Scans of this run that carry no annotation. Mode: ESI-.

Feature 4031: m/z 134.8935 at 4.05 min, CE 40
<65.944, 1>
<75.007, 5>
<87.007, 2>
<99.924, 4>
<134.893, 100>

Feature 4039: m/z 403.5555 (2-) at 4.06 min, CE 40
<56.324, 14>
<78.958, 79>
<82.011, 17>
<89.621, 15>
<113.202, 18>
<121.559, 15>
<134.046, 25>
<140.735, 14>
<188.943, 15>
<219.112, 92>
<246.199, 17>
<267.232, 100>
<289.685, 17>
<303.457, 20>
<417.278, 18>
<608.683, 21>
<661.876, 21>
<717.928, 18>

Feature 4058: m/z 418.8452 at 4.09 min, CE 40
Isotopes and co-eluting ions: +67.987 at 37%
<50.875, 11>
<61.380, 10>
<70.443, 12>
<76.309, 12>
<95.514, 11>
<123.010, 11>
<196.154, 13>
<218.883, 100>
<303.451, 13>

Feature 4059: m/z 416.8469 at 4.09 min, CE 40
<99.924, 26>
<121.113, 21>
<220.154, 100>
<260.819, 27>

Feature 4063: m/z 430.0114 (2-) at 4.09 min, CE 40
<78.958, 100>
<82.425, 17>
<83.385, 20>
<138.449, 18>
<218.757, 28>
<224.829, 29>
<239.797, 20>

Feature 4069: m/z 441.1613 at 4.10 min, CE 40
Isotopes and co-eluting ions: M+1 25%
<73.032, 56>
<164.976, 60>
<224.828, 98>
<224.850, 100>

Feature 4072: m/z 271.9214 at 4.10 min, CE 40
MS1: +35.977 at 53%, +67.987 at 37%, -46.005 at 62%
<92.973, 20>
<183.912, 25>
<186.869, 23>
<197.150, 18>
<202.884, 18>
<221.055, 100>
<225.916, 29>
<249.292, 22>

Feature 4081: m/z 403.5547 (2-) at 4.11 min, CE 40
<78.958, 59>
<90.594, 14>
<134.046, 20>
<150.243, 14>
<195.032, 14>
<220.233, 68>
<267.233, 100>
<295.614, 17>
<316.944, 17>
<350.936, 18>
<399.352, 14>
<409.701, 15>
<595.888, 17>
<636.945, 15>
<642.305, 17>

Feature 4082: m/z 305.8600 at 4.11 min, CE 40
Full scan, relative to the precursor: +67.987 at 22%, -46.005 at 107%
<55.536, 26>
<55.579, 26>
<57.021, 23>
<66.225, 23>
<77.783, 22>
<79.917, 24>
<81.490, 23>
<119.754, 25>
<221.773, 100>

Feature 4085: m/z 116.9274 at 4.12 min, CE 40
<99.925, 18>
<100.925, 1>
<116.928, 100>

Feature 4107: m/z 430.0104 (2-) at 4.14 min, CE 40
<65.579, 21>
<78.958, 100>
<88.661, 20>
<92.303, 21>
<181.705, 21>
<221.610, 79>
<390.441, 23>

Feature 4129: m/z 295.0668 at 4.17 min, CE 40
<103.011, 37>
<158.977, 52>
<224.826, 66>
<224.849, 63>
<250.842, 67>
<282.831, 100>

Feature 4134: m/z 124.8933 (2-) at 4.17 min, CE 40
<61.027, 21>
<69.034, 19>
<80.526, 19>
<82.029, 30>
<89.186, 20>
<101.260, 19>
<101.961, 17>
<124.891, 74>
<157.861, 100>
<223.298, 19>
<223.321, 61>

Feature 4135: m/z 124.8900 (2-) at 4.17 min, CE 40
<84.337, 16>
<112.421, 16>
<116.577, 15>
<124.892, 56>
<157.862, 78>
<194.530, 16>
<218.312, 63>
<218.339, 100>

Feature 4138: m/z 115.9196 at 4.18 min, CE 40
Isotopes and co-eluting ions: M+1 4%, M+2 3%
<73.028, 1>
<99.925, 100>
<100.925, 1>
<115.920, 98>

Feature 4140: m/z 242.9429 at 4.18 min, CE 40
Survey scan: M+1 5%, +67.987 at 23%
<78.003, 6>
<118.965, 18>
<122.893, 8>
<146.960, 90>
<174.955, 100>
<223.057, 10>

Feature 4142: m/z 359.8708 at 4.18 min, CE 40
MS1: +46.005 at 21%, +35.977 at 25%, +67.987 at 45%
<221.762, 100>
<232.140, 35>
<248.033, 38>
<301.995, 37>

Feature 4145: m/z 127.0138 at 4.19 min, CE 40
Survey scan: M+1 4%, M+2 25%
<55.018, 4>
<78.112, 4>
<86.023, 4>
<127.014, 100>

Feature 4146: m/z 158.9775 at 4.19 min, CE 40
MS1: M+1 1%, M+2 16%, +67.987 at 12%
<56.980, 2>
<59.013, 2>
<68.994, 3>
<70.998, 7>
<83.013, 2>
<86.993, 14>
<97.065, 5>
<99.008, 3>
<99.925, 3>
<102.987, 37>
<114.987, 8>
<115.075, 3>
<127.869, 6>
<130.982, 100>
<131.983, 6>
<141.867, 3>
<141.890, 2>
<158.978, 7>

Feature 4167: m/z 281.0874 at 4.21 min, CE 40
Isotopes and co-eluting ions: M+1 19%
<50.060, 42>
<84.003, 43>
<91.912, 46>
<103.919, 100>
<152.195, 61>
<157.009, 48>
<159.816, 48>
<182.053, 44>
<224.831, 64>
<224.853, 55>
<275.281, 48>

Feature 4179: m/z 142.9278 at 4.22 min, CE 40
<51.168, 23>
<75.007, 100>
<89.648, 21>
<94.222, 18>
<115.466, 21>

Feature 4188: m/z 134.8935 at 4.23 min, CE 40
<71.012, 1>
<75.007, 5>
<87.008, 2>
<99.925, 4>
<134.893, 100>

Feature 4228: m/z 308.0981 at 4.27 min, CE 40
<87.007, 49>
<87.924, 47>
<103.919, 100>
<137.054, 18>
<175.849, 31>
<177.865, 19>
<181.897, 31>
<183.913, 36>
<193.860, 37>
<195.877, 16>
<217.859, 24>
<220.144, 31>
<220.169, 77>
<239.900, 17>
<243.879, 99>
<249.810, 22>
<261.891, 97>
<262.856, 16>

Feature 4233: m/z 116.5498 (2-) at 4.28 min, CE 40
<99.925, 100>

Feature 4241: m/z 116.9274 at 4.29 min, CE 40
<99.925, 18>
<100.925, 2>
<116.928, 100>

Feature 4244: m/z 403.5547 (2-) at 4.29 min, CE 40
<75.227, 17>
<78.958, 77>
<89.843, 16>
<104.504, 20>
<134.046, 29>
<152.176, 18>
<152.995, 20>
<158.924, 19>
<219.111, 97>
<219.137, 30>
<261.892, 23>
<267.231, 100>
<330.788, 19>
<389.860, 17>
<401.699, 24>

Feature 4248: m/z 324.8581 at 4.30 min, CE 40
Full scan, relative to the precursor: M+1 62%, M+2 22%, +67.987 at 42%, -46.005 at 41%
<67.973, 28>
<103.919, 46>
<125.003, 27>
<146.882, 72>
<176.856, 29>
<181.897, 26>
<190.873, 37>
<193.860, 33>
<221.024, 100>
<234.862, 45>
<278.853, 52>
<279.856, 63>

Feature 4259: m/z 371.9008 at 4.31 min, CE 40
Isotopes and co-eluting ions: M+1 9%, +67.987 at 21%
<72.050, 11>
<87.924, 17>
<99.925, 14>
<103.919, 12>
<171.827, 11>
<219.013, 100>
<235.926, 34>
<364.119, 13>

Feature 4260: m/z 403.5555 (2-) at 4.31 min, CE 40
<59.006, 15>
<78.958, 58>
<104.116, 18>
<134.046, 28>
<152.995, 18>
<162.961, 18>
<212.684, 19>
<221.588, 39>
<221.612, 31>
<227.359, 18>
<243.880, 25>
<261.889, 20>
<267.233, 100>
<427.845, 19>
<573.428, 18>
<581.168, 19>
<774.896, 19>

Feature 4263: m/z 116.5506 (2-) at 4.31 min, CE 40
<99.925, 100>

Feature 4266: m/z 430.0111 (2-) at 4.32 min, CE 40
<72.044, 20>
<77.757, 19>
<78.958, 100>
<94.008, 22>
<127.654, 19>
<131.171, 20>
<213.943, 23>
<218.763, 36>
<224.831, 43>
<256.676, 22>
<266.110, 22>
<267.008, 21>
<531.887, 23>
<654.064, 26>

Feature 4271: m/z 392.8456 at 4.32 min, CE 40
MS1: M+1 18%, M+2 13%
<64.955, 69>
<82.083, 75>
<88.025, 78>
<122.947, 71>
<127.140, 62>
<146.883, 100>
<278.857, 89>

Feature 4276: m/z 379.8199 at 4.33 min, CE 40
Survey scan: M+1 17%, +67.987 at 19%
<196.071, 47>
<210.264, 53>
<220.921, 45>
<265.827, 86>
<283.838, 100>
<333.904, 49>
<349.036, 49>
<351.247, 47>

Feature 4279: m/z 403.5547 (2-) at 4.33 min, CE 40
<63.959, 10>
<78.958, 43>
<96.001, 10>
<99.084, 10>
<147.909, 11>
<150.682, 11>
<152.995, 11>
<168.456, 10>
<192.756, 11>
<218.333, 100>
<244.001, 10>
<264.407, 11>
<267.233, 42>
<293.912, 11>
<346.153, 10>
<372.348, 11>
<385.575, 10>
<438.742, 10>

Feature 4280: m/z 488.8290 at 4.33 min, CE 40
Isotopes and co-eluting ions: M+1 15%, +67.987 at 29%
<70.993, 42>
<177.020, 39>
<211.209, 45>
<352.857, 100>

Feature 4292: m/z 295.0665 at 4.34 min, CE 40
<52.990, 11>
<70.976, 13>
<128.946, 13>
<158.977, 21>
<172.006, 11>
<193.962, 11>
<218.770, 100>
<282.830, 29>

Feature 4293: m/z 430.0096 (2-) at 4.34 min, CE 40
<78.958, 100>
<87.377, 17>
<100.044, 19>
<104.640, 19>
<126.250, 16>
<158.630, 22>
<161.688, 16>
<221.643, 54>
<221.668, 38>
<346.774, 17>
<383.693, 20>
<855.574, 22>

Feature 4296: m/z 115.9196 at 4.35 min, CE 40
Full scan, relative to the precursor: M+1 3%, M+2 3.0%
<73.028, 2>
<99.925, 96>
<99.945, 1>
<100.925, 1>
<115.920, 100>

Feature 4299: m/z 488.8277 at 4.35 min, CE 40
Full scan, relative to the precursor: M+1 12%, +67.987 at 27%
<50.780, 27>
<69.466, 23>
<114.780, 23>
<136.385, 23>
<146.731, 21>
<206.090, 21>
<220.674, 100>
<289.518, 24>
<350.064, 22>
<352.853, 34>

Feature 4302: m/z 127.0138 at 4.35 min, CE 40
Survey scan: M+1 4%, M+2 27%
<85.028, 8>
<86.023, 8>
<99.008, 6>
<100.039, 9>
<127.014, 100>

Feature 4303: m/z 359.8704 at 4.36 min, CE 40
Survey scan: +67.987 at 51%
<50.207, 25>
<50.230, 22>
<74.075, 27>
<96.015, 27>
<108.472, 27>
<110.824, 23>
<116.508, 25>
<128.723, 22>
<169.339, 27>
<222.717, 100>
<291.886, 30>

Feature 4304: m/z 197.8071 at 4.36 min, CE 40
<61.987, 2>
<87.924, 6>
<98.955, 6>
<103.919, 44>
<108.914, 2>
<108.934, 2>
<114.950, 5>
<122.893, 22>
<123.901, 9>
<141.912, 12>
<141.949, 3>
<142.945, 7>
<154.946, 3>
<160.841, 40>
<162.838, 100>
<169.907, 8>
<170.940, 4>
<197.807, 88>

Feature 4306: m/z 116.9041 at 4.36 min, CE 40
<99.925, 100>
<100.925, 8>
<116.904, 7>

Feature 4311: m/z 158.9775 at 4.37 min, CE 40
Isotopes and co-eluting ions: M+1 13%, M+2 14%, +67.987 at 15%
<61.974, 2>
<70.998, 4>
<75.008, 3>
<86.000, 2>
<86.993, 9>
<87.007, 2>
<97.065, 5>
<99.007, 3>
<99.925, 3>
<102.987, 39>
<113.024, 1>
<114.987, 5>
<115.076, 3>
<127.869, 5>
<130.982, 100>
<131.983, 3>
<141.867, 3>
<158.978, 4>

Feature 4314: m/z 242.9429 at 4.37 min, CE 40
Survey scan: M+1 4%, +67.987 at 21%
<50.967, 4>
<118.965, 13>
<144.054, 4>
<146.960, 62>
<174.955, 100>
<184.903, 5>

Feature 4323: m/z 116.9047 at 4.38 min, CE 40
<99.925, 100>
<100.925, 9>
<116.903, 7>

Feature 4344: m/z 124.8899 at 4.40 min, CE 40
<97.028, 30>
<124.891, 100>

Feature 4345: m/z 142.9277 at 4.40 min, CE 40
<53.276, 16>
<56.193, 19>
<64.890, 17>
<75.007, 100>
<113.925, 32>
<120.757, 16>
<133.589, 18>

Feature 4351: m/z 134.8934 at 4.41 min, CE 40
<75.008, 3>
<87.008, 1>
<99.925, 4>
<134.894, 100>

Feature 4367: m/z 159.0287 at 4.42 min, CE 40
<59.013, 2>
<68.994, 3>
<70.998, 6>
<86.000, 2>
<86.993, 15>
<97.065, 5>
<99.924, 3>
<102.987, 40>
<114.988, 6>
<127.868, 8>
<130.982, 100>
<131.984, 5>
<141.867, 2>
<159.030, 2>

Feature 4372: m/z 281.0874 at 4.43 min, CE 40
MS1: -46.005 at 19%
<103.919, 82>
<174.878, 54>
<224.843, 100>
<257.277, 44>
<259.849, 48>

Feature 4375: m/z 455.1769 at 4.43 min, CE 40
<50.686, 14>
<121.303, 14>
<219.996, 100>
<228.853, 19>

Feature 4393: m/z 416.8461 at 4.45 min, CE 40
<68.351, 47>
<194.455, 58>
<224.834, 100>
<236.666, 52>
<358.814, 54>

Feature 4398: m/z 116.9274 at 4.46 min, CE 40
<99.925, 18>
<100.925, 1>
<116.928, 100>

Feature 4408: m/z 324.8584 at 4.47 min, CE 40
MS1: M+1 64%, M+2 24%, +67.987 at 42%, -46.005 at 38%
<73.974, 19>
<87.924, 20>
<103.919, 21>
<146.883, 33>
<162.837, 28>
<183.913, 25>
<190.873, 47>
<193.862, 24>
<202.877, 18>
<221.230, 100>
<243.881, 24>
<278.853, 29>
<279.857, 42>

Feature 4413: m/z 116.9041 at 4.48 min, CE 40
<99.925, 100>
<100.925, 9>
<116.902, 8>

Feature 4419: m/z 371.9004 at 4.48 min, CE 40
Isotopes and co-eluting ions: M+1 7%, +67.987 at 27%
<66.979, 16>
<87.924, 18>
<103.919, 21>
<153.107, 16>
<220.130, 100>
<235.926, 59>
<357.237, 16>

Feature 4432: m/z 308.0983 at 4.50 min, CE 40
<51.046, 14>
<87.008, 44>
<87.924, 41>
<103.913, 15>
<103.919, 86>
<173.869, 18>
<175.849, 29>
<181.897, 21>
<183.912, 45>
<189.866, 18>
<193.861, 25>
<217.860, 20>
<220.143, 15>
<224.838, 33>
<243.878, 95>
<249.810, 30>
<261.890, 100>

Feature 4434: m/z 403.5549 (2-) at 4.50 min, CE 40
<70.176, 17>
<74.423, 12>
<78.958, 49>
<94.061, 15>
<134.046, 22>
<152.995, 19>
<166.539, 15>
<219.249, 79>
<219.275, 24>
<267.233, 100>
<278.604, 14>
<343.703, 14>
<377.517, 14>
<482.554, 17>

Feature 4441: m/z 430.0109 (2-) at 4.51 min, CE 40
<59.998, 16>
<68.062, 17>
<78.958, 67>
<93.073, 15>
<93.461, 16>
<106.044, 18>
<219.992, 100>
<425.576, 18>

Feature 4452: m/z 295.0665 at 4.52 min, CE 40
<61.026, 23>
<130.983, 33>
<158.977, 49>
<282.830, 100>

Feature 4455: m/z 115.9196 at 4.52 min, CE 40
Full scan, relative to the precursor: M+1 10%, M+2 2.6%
<73.028, 2>
<74.024, 1>
<99.925, 87>
<99.946, 1>
<100.925, 1>
<115.920, 100>

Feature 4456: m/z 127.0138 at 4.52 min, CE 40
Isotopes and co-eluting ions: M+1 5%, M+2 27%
<71.013, 6>
<85.028, 6>
<86.024, 9>
<99.008, 7>
<100.039, 7>
<106.886, 4>
<127.014, 100>

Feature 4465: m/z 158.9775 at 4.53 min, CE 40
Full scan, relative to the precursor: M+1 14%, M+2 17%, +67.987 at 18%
<68.994, 2>
<70.998, 5>
<75.008, 3>
<86.993, 10>
<97.065, 7>
<99.008, 2>
<102.987, 44>
<103.988, 2>
<114.987, 5>
<115.075, 3>
<122.893, 3>
<127.869, 7>
<130.982, 100>
<131.983, 5>
<141.867, 4>
<142.891, 2>
<158.978, 5>

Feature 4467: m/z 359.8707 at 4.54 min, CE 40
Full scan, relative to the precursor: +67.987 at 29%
<57.961, 23>
<71.413, 22>
<174.192, 24>
<221.606, 100>
<263.011, 27>

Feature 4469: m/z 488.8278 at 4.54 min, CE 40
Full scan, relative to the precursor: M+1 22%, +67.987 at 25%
<80.811, 17>
<103.448, 19>
<113.065, 19>
<135.322, 17>
<220.666, 100>
<239.437, 19>
<352.853, 30>

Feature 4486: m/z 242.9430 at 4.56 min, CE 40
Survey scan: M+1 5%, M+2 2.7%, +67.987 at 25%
<115.920, 5>
<116.927, 3>
<118.965, 18>
<146.960, 71>
<174.113, 4>
<174.955, 100>
<218.925, 5>
<218.951, 29>

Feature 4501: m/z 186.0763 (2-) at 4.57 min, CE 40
<62.890, 12>
<67.214, 11>
<85.028, 19>
<99.925, 39>
<117.927, 100>
<118.926, 17>
<123.876, 14>
<125.096, 24>
<134.234, 12>
<139.872, 17>
<142.897, 66>
<158.892, 60>
<160.890, 15>
<181.896, 18>
<186.076, 24>
<218.673, 53>
<218.701, 69>
<290.879, 13>

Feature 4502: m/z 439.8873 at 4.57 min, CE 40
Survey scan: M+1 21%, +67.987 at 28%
<92.094, 62>
<107.867, 69>
<154.958, 56>
<156.051, 61>
<235.928, 100>
<407.258, 73>

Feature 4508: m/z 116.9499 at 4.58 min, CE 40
<99.925, 100>
<100.925, 11>
<116.948, 9>

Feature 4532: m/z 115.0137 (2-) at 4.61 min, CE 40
<59.013, 4>
<71.049, 7>
<72.044, 4>
<74.023, 4>
<97.930, 33>
<98.024, 5>
<99.925, 100>
<224.835, 4>

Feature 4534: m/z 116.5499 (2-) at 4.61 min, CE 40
<73.028, 4>
<99.925, 100>
<219.120, 6>

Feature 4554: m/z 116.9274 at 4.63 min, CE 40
<73.028, 1>
<99.925, 17>
<100.925, 2>
<116.928, 100>

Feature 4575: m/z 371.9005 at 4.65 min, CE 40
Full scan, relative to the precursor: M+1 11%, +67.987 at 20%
<75.736, 17>
<76.238, 18>
<96.629, 19>
<103.919, 19>
<105.722, 19>
<180.516, 19>
<221.832, 90>
<235.927, 100>
<356.523, 20>

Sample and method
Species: Edwardsiella tarda
MS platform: Agilent 6470A
Run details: time: 5 h; material: Bacterial cells; medium: M9 minimal medium; treatment: exogenous L-arginine; strain: ATCC 15947; chromatography: Normal phase; Agilent ZORBAX Eclipse Plus C18 (100 x 2.1 mm, 3.5 µm)
Dataset: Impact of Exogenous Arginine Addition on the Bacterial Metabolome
